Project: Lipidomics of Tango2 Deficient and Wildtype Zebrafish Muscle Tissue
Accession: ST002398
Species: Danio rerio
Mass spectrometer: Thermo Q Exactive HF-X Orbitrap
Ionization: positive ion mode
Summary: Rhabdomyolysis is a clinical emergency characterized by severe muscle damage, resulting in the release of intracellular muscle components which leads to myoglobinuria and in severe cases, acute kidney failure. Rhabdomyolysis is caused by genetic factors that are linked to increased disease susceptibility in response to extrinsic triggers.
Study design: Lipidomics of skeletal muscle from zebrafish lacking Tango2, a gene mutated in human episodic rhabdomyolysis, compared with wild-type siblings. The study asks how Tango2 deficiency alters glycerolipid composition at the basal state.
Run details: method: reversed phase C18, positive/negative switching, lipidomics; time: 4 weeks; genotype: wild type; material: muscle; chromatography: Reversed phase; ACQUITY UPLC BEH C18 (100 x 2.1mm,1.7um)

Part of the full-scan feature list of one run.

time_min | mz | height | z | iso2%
15.46 | 1727.5788 | 6.0e6 | - | -
15.46 | 981.2797 | 5.5e6 | - | -
15.46 | 893.7468 | 5.0e6 | - | -
15.46 | 782.5701 | 4.4e6 | - | -
15.46 | 708.6009 | 3.8e6 | - | -
15.46 | 1797.4869 | 3.3e6 | - | -
15.46 | 1354.3736 | 3.2e6 | - | -
15.46 | 811.6390 | 2.9e6 | - | -
15.46 | 808.7392 | 2.8e6 | - | -
15.49 | 537.5228 | 9.7e6 | - | -
15.49 | 972.8579 | 9.2e6 | 1 | -
15.49 | 568.5293 | 7.9e6 | - | -
15.49 | 1701.5572 | 6.0e6 | - | -
15.49 | 842.7996 | 4.2e6 | - | -
15.49 | 1688.5582 | 4.2e6 | - | -
15.49 | 1691.5195 | 3.8e6 | - | -
15.49 | 667.5653 | 3.8e6 | - | -
15.49 | 1001.7925 | 3.8e6 | - | -
15.49 | 711.6307 | 3.4e6 | - | -
15.49 | 1108.9269 | 3.2e6 | - | -
15.51 | 590.5227 | 6.2e7 | - | -
15.51 | 645.5815 | 5.1e7 | 1 | -
15.51 | 921.7878 | 5.0e7 | 1 | 41
15.51 | 843.7424 | 3.3e7 | 1 | 31
15.51 | 963.8383 | 2.1e7 | - | -
15.51 | 669.5828 | 1.5e7 | 1 | -
15.51 | 595.4724 | 1.3e7 | 1 | -
15.51 | 879.7397 | 1.2e7 | 1 | -
15.51 | 937.7628 | 1.1e7 | 1 | -
15.51 | 985.8186 | 1.1e7 | 1 | -
15.51 | 859.7151 | 9.4e6 | 1 | -
15.51 | 877.7269 | 7.5e6 | - | -
15.51 | 810.7530 | 6.7e6 | - | -
15.51 | 870.8618 | 6.1e6 | - | -
15.51 | 853.7268 | 6.0e6 | - | -
15.51 | 854.7297 | 5.4e6 | - | -
15.51 | 758.5699 | 4.6e6 | - | -
15.51 | 548.4763 | 4.3e6 | - | -
15.51 | 709.6108 | 3.9e6 | - | -
15.51 | 521.4570 | 3.9e6 | - | -
